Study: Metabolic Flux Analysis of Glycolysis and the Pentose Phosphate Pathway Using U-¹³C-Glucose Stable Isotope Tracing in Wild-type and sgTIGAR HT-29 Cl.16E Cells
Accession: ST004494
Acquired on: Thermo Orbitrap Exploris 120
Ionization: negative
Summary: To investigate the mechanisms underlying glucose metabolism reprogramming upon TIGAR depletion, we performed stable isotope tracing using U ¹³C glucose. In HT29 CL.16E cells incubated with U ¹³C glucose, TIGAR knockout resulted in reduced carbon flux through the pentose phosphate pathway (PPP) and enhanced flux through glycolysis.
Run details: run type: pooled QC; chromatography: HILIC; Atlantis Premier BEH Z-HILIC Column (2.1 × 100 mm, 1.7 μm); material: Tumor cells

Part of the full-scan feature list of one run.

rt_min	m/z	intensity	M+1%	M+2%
2.93	86.025	4.4e5	-	-
2.93	126.905	1.9e5	-	-
2.94	116.929	6.9e5	-	-
2.94	112.052	2.4e5	-	-
2.94	158.939	2.0e5	-	-
2.95	103.040	4.3e5	6	-
2.95	73.030	4.2e5	5	-
2.96	215.033	1.0e6	-	-
2.96	179.056	8.7e5	8	-
2.96	367.105	4.9e5	18	-
2.96	217.030	3.7e5	8	-
2.96	130.051	2.4e5	-	-
2.98	90.028	5.3e5	-	-
3.00	387.026	2.5e5	-	-
3.01	223.020	2.8e5	-	-
3.01	112.052	2.6e5	-	-
3.02	235.974	8.5e5	-	-
3.03	119.947	3.7e5	-	-
3.03	245.039	1.8e5	-	-
3.03	116.072	1.3e6	-	-
3.03	143.991	5.1e5	-	-
3.03	305.023	3.9e5	-	-
3.03	171.947	3.4e5	-	-
3.03	194.906	2.5e5	-	-
3.03	198.075	2.0e5	-	-
3.04	112.986	3.1e5	-	-
3.07	160.062	8.7e5	6	-
3.07	128.035	3.3e5	-	-
3.07	228.085	2.3e5	-	-
3.07	201.049	6.8e5	-	-
3.07	274.061	3.6e5	11	-
3.08	300.040	2.1e5	-	-
3.08	258.083	3.0e5	-	-
3.08	280.078	2.4e5	-	-
3.09	255.133	1.6e6	12	3
3.09	146.046	6.2e5	-	-
3.09	350.089	4.9e5	-	-
3.09	74.025	4.9e5	-	-
3.09	139.985	4.0e5	-	-
3.09	86.025	3.5e5	-	-
3.09	218.103	2.3e5	-	-
3.09	293.032	2.3e5	-	-
3.09	501.142	2.0e5	-	-
3.09	134.895	5.1e5	-	-
3.09	112.986	3.7e5	-	-
3.10	202.079	4.9e5	-	-
3.10	174.030	3.6e5	-	-
3.10	444.084	3.1e5	18	-
3.10	119.947	3.8e5	-	-
3.10	164.072	2.9e5	-	-
3.10	419.139	2.5e5	22	-
3.10	337.136	2.4e5	14	-
3.11	209.155	5.0e5	-	-
3.11	194.906	3.9e5	-	-
3.11	362.081	3.5e5	-	-
3.11	253.145	2.5e5	-	-
3.11	143.991	4.3e5	-	-
3.12	199.078	2.0e5	-	-
3.13	130.051	4.2e5	7	-
3.14	143.991	5.0e5	-	-
3.14	256.059	3.2e5	-	-
3.15	119.947	4.8e5	-	-
3.15	116.972	2.9e5	-	-
3.16	215.129	3.3e5	15	-
3.16	146.046	2.7e5	-	-
3.17	119.947	5.5e5	-	-
3.18	168.989	5.1e5	-	-
3.18	131.035	8.2e5	5	-
3.18	114.056	8.0e5	-	-
3.18	116.972	3.0e5	-	-
3.18	88.048	2.4e5	-	-
3.19	134.895	7.4e5	-	-
3.19	136.892	2.4e5	-	-
3.20	199.034	2.0e5	-	-
3.20	196.059	9.6e5	-	-
3.20	514.673	2.6e5	29	-
3.21	143.991	4.0e5	-	-
3.21	184.032	2.3e5	-	-
3.22	256.059	4.0e5	-	-
3.22	283.078	3.4e5	8	-
3.24	415.107	2.5e5	21	-
3.24	251.101	1.1e6	-	-
3.24	199.034	5.3e5	7	-
3.24	172.015	3.1e5	-	-
3.25	197.062	2.1e5	-	-
3.26	112.986	5.1e5	-	-
3.26	130.051	4.1e5	11	-
3.26	497.111	2.5e5	-	-
3.26	311.110	1.9e5	-	-
3.27	256.068	3.8e5	14	19
3.27	322.014	2.9e5	12	-
3.27	291.016	1.9e5	-	-
3.27	130.087	1.6e6	-	-
3.27	119.035	5.4e5	-	-
3.27	346.058	4.0e5	-	-
3.27	360.065	3.8e5	-	-
3.27	121.030	3.6e5	10	-
3.27	165.019	3.5e5	14	-
3.27	118.051	3.1e5	-	-
3.27	278.062	2.5e5	-	-
3.27	154.947	2.4e5	-	-
3.28	146.046	8.3e5	-	-
3.28	272.045	3.1e5	-	-
3.28	442.068	2.8e5	21	-
3.28	288.120	1.9e5	-	-
3.29	180.067	5.0e5	-	-
3.29	130.087	1.4e6	-	-
3.30	217.003	9.8e5	-	-
3.30	116.035	2.2e5	-	-
3.30	130.087	1.3e6	-	-
3.31	189.040	4.7e5	-	-
3.31	448.058	2.6e5	17	-
3.33	116.929	1.1e6	-	-
3.33	112.052	3.1e5	-	-
3.33	217.083	2.4e5	-	-
3.33	206.049	5.0e5	-	-
3.33	291.027	2.3e5	-	-
3.34	344.099	7.5e5	18	-
3.34	487.107	3.5e5	22	-
3.34	263.073	2.8e5	-	-
3.34	202.049	1.7e6	12	-
3.34	136.077	3.4e5	-	-
3.34	671.156	2.1e5	42	-
3.35	130.087	1.6e6	-	-
3.35	119.050	1.5e6	8	-
3.35	194.906	6.2e5	-	-
3.35	644.137	4.2e5	-	-
3.35	827.190	2.9e5	52	-
3.35	72.009	2.9e5	-	-
3.35	443.060	2.6e5	21	-
3.35	422.082	2.2e5	-	-
3.35	501.665	1.9e5	-	-
3.35	586.178	1.5e6	33	7
3.35	202.079	1.1e6	17	-
3.35	93.035	1.0e6	7	-
3.35	789.235	7.7e5	37	9
3.35	203.087	4.9e5	-	-
3.35	281.018	4.3e5	-	-
3.35	992.290	2.4e5	37	-
3.35	608.160	8.7e5	33	8
3.35	441.081	6.7e5	24	37
3.35	217.991	5.6e5	10	-
3.35	240.022	5.5e5	-	-
3.35	427.086	5.1e5	-	-
3.35	811.217	4.4e5	42	-
3.35	602.153	3.6e5	31	-
3.35	279.992	2.5e5	-	-
3.35	220.059	2.3e5	-	-
3.35	249.981	2.2e5	-	-
3.35	847.193	2.1e5	53	29
3.35	201.071	2.0e5	-	-
3.35	805.209	1.9e5	48	-
3.36	238.025	1.6e6	-	-
3.36	421.078	1.2e6	-	-
3.36	349.102	9.1e5	19	-
3.36	307.112	7.7e5	18	-
3.36	468.100	6.4e5	27	-
3.36	624.134	4.2e5	36	-
3.36	484.074	2.1e5	32	-
3.36	457.055	2.1e5	-	-
3.36	229.135	2.9e5	-	-
3.36	690.164	2.5e5	37	-
3.36	186.997	2.5e5	-	-
3.36	106.042	1.8e5	-	-
3.37	102.020	1.7e6	4	-
3.37	74.025	4.6e5	-	-
3.37	134.895	4.5e5	-	-
3.37	112.986	4.2e5	-	-
3.37	218.022	3.7e5	-	-
3.37	322.078	1.9e5	-	-
3.37	463.063	2.1e5	-	-
3.38	362.146	3.3e5	-	-
3.38	284.052	9.8e5	-	-
3.38	300.026	2.2e5	-	-
3.38	176.056	2.0e5	-	-
3.38	360.130	1.8e5	-	-
3.39	130.087	1.3e6	-	-
3.39	217.003	9.3e5	-	-
3.39	134.895	6.2e5	-	-
3.39	366.055	4.8e5	-	-
3.39	371.137	3.2e5	12	-
3.39	448.058	2.6e5	19	-
3.39	181.072	1.1e6	10	20
3.40	201.026	1.1e6	8	14
3.40	260.007	2.1e5	-	-
3.40	119.947	8.4e5	-	-
3.40	112.986	3.6e5	-	-
3.41	119.947	9.6e5	-	-
3.41	261.892	1.9e5	-	-
3.42	153.869	1.3e6	-	-
3.42	137.892	5.5e5	-	-
3.42	121.944	3.7e5	-	-
3.42	177.903	2.6e5	-	-
3.42	199.805	1.8e6	-	-
3.42	308.938	9.5e5	12	66
3.42	144.866	4.5e5	-	-
3.42	201.802	4.1e5	-	-
3.42	190.859	3.0e5	-	-
3.42	146.863	2.7e5	-	-
3.42	172.842	2.5e5	-	-
3.42	192.856	2.1e5	-	-
3.42	154.869	2.0e5	-	-
3.42	193.816	1.9e5	-	-
3.43	155.866	9.5e5	-	-
3.43	174.840	2.3e5	-	-
3.43	174.829	2.1e5	-	-
3.43	170.833	1.1e6	-	-
3.43	182.930	8.1e5	13	49
3.43	209.949	4.6e5	20	-
3.43	176.056	4.3e5	-	-
3.43	132.030	4.2e5	-	-
3.43	102.020	3.3e5	-	-
3.43	173.057	3.0e5	-	-
3.43	293.176	2.7e5	-	-
3.43	126.905	2.2e5	-	-
3.43	78.919	2.1e5	-	-
3.44	194.906	1.5e6	-	-
3.44	116.929	1.2e6	-	-
3.44	266.804	9.3e5	-	-
3.44	180.860	8.6e5	-	-
3.44	113.036	7.9e5	-	-
3.44	172.830	5.8e5	-	-
3.44	255.822	4.9e5	-	-
3.44	239.077	4.8e5	-	-
3.44	157.025	4.6e5	-	-
3.44	182.862	4.1e5	-	-
3.44	179.860	4.1e5	-	-
3.44	70.030	3.2e5	-	-
3.44	176.859	2.9e5	-	-
3.44	444.674	2.7e5	-	-
3.44	458.651	2.4e5	-	-
3.44	344.146	2.3e5	-	-
3.44	562.588	2.3e5	-	-
3.44	198.809	2.2e5	-	-
3.44	245.043	2.2e5	-	-
3.44	393.103	2.1e5	-	-
3.44	516.609	2.1e5	-	-
3.44	560.591	2.1e5	-	-
3.44	504.630	2.0e5	-	-
3.44	286.772	2.0e5	-	-
3.44	126.020	1.9e5	-	-
3.44	328.757	1.8e5	-	-
3.44	268.801	1.7e6	-	-
3.44	128.892	1.5e6	-	-
3.44	155.911	1.1e6	-	-
3.44	270.798	1.0e6	-	-
3.44	132.900	1.0e6	-	-
3.44	278.981	8.9e5	-	-
3.44	275.054	8.5e5	-	-
3.44	210.842	7.8e5	-	-
3.44	342.913	7.3e5	-	-
3.44	178.859	6.3e5	-	-
3.44	339.913	6.2e5	-	-
3.44	152.884	6.1e5	-	-
3.44	71.014	6.0e5	-	-
3.44	277.074	5.8e5	-	-
3.44	177.860	5.8e5	-	-
3.44	150.887	5.7e5	-	-
3.44	205.052	5.6e5	-	-
3.44	174.861	5.5e5	-	-
3.44	369.121	5.1e5	-	-
3.44	119.035	5.1e5	-	-
3.44	273.989	5.1e5	-	-
3.44	208.845	5.0e5	-	-
3.44	340.912	5.0e5	-	-
3.44	257.819	5.0e5	-	-
3.44	275.987	4.6e5	-	-
3.44	336.914	4.6e5	-	-
3.44	219.845	4.5e5	-	-
3.44	318.131	4.1e5	-	-
3.44	338.912	4.0e5	-	-
3.44	212.839	4.0e5	-	-
3.44	507.055	3.4e5	-	-
3.44	221.842	3.3e5	-	-
3.44	182.857	3.3e5	-	-
3.44	272.795	3.2e5	-	-
3.44	284.775	2.9e5	-	-
3.44	208.935	2.8e5	-	-
3.44	326.760	2.7e5	-	-
3.44	518.606	2.7e5	-	-
3.44	574.568	2.7e5	-	-
3.44	576.565	2.6e5	-	-
3.44	325.077	2.6e5	-	-
3.44	578.562	2.6e5	-	-
3.44	223.050	2.5e5	-	-
3.44	344.909	2.5e5	-	-
3.44	341.913	2.5e5	-	-
3.44	234.802	2.5e5	-	-
3.44	236.799	2.4e5	-	-
3.44	149.045	2.4e5	-	-
3.44	159.905	2.4e5	-	-
3.44	200.806	2.3e5	-	-
3.44	502.632	2.3e5	-	-
3.44	592.539	2.2e5	-	-
3.44	277.051	2.2e5	-	-
3.44	520.603	2.2e5	-	-
3.44	282.778	2.2e5	-	-
3.44	180.856	2.1e5	-	-
3.44	158.847	2.0e5	-	-
3.44	442.677	2.0e5	-	-
3.44	222.870	1.9e5	-	-
3.44	82.030	1.9e5	-	-
3.44	594.536	1.9e5	-	-
3.44	373.125	1.8e5	-	-
3.44	166.837	1.5e6	-	-
3.44	282.033	1.5e6	-	-
3.44	164.838	1.4e6	-	-
3.44	179.056	1.4e6	8	-
3.44	471.079	1.3e6	15	-
3.44	168.832	1.2e6	11	17
3.44	361.007	1.1e6	-	-
3.44	265.019	1.0e6	-	-
3.44	318.010	9.1e5	-	-
3.44	96.922	8.7e5	-	-
3.44	157.908	8.2e5	-	-
3.44	192.034	7.4e5	-	-
3.44	221.053	6.9e5	-	-
3.44	113.024	6.1e5	-	-
3.44	258.109	6.1e5	-	-
3.44	158.939	5.1e5	-	-
3.44	470.083	5.1e5	-	-
3.44	285.045	5.1e5	-	-
3.44	101.024	4.9e5	-	-
3.44	223.009	4.4e5	-	-
3.44	146.867	4.2e5	-	-
3.44	144.870	4.0e5	-	-
3.44	129.893	3.4e5	-	-
3.44	268.083	2.9e5	-	-
3.44	85.029	2.7e5	-	-
3.44	481.977	2.7e5	-	-
3.44	138.890	2.5e5	-	-
3.44	161.842	2.4e5	-	-
3.44	161.046	2.2e5	-	-
3.44	179.857	2.1e5	-	-
3.44	191.020	2.0e5	-	-
3.44	304.978	1.9e5	-	-
3.45	276.932	6.8e5	-	-
3.45	198.954	6.3e5	-	-
3.45	80.965	5.5e5	-	-
3.45	264.023	4.0e5	-	-
3.45	284.029	2.9e5	-	-
3.45	187.042	2.7e5	-	-
3.45	140.976	3.6e5	-	-
3.45	87.973	2.1e5	-	-
3.46	132.868	1.1e6	-	-
3.46	118.993	3.7e5	-	-
3.47	168.989	6.5e5	-	-
3.48	162.839	1.1e6	-	-
3.48	162.982	6.5e5	-	-
3.48	838.672	2.6e5	-	-
3.49	837.340	2.6e5	-	-
3.49	693.336	2.1e5	-	-
3.49	145.051	6.9e5	-	-
3.49	136.862	3.7e5	-	-
3.49	219.107	2.5e5	-	-
3.49	498.990	2.2e5	-	-
3.49	694.667	2.0e5	-	-
3.49	835.343	1.9e5	-	-
3.50	165.019	2.9e5	-	-
3.50	73.030	1.5e6	-	-
3.50	193.979	2.1e5	-	-
3.50	201.113	2.1e5	-	-
3.50	131.045	1.9e5	-	-
3.51	87.045	5.4e5	-	-
3.51	836.009	4.2e5	-	-
3.51	129.019	2.2e5	-	-
3.51	136.863	1.5e6	-	-
3.51	99.926	1.1e6	-	-
3.51	116.035	8.6e5	-	-
3.51	74.025	7.9e5	-	-
3.51	129.032	5.7e5	-	-
3.52	162.982	1.1e6	-	-
3.52	187.098	9.4e5	-	-
3.52	840.003	2.7e5	-	-
3.52	159.066	2.6e5	-	-
3.52	112.015	2.6e5	-	-
3.52	82.030	2.1e5	-	-
3.52	253.145	2.0e5	-	-
3.52	135.031	5.4e5	-	-
3.52	195.976	2.9e5	-	-
3.52	170.046	2.8e5	-	-
3.52	211.072	2.6e5	-	-
3.52	837.507	2.1e5	-	-
3.52	250.976	2.1e5	-	-
3.53	227.931	2.5e5	-	-
3.53	696.664	2.1e5	-	-
3.53	121.030	2.0e5	-	-
3.53	258.110	1.9e5	-	-
3.53	73.030	1.7e6	7	-
3.53	102.020	1.0e6	-	-
3.53	142.051	9.7e5	12	-
3.54	168.989	1.8e6	-	-
3.54	202.079	1.7e6	17	-
3.54	130.042	7.8e5	-	-
3.54	99.009	4.6e5	-	-
3.54	838.006	4.2e5	-	-
3.54	225.934	3.8e5	-	-
3.54	151.026	3.6e5	-	-
3.54	138.860	3.3e5	-	-
3.54	171.078	2.8e5	-	-
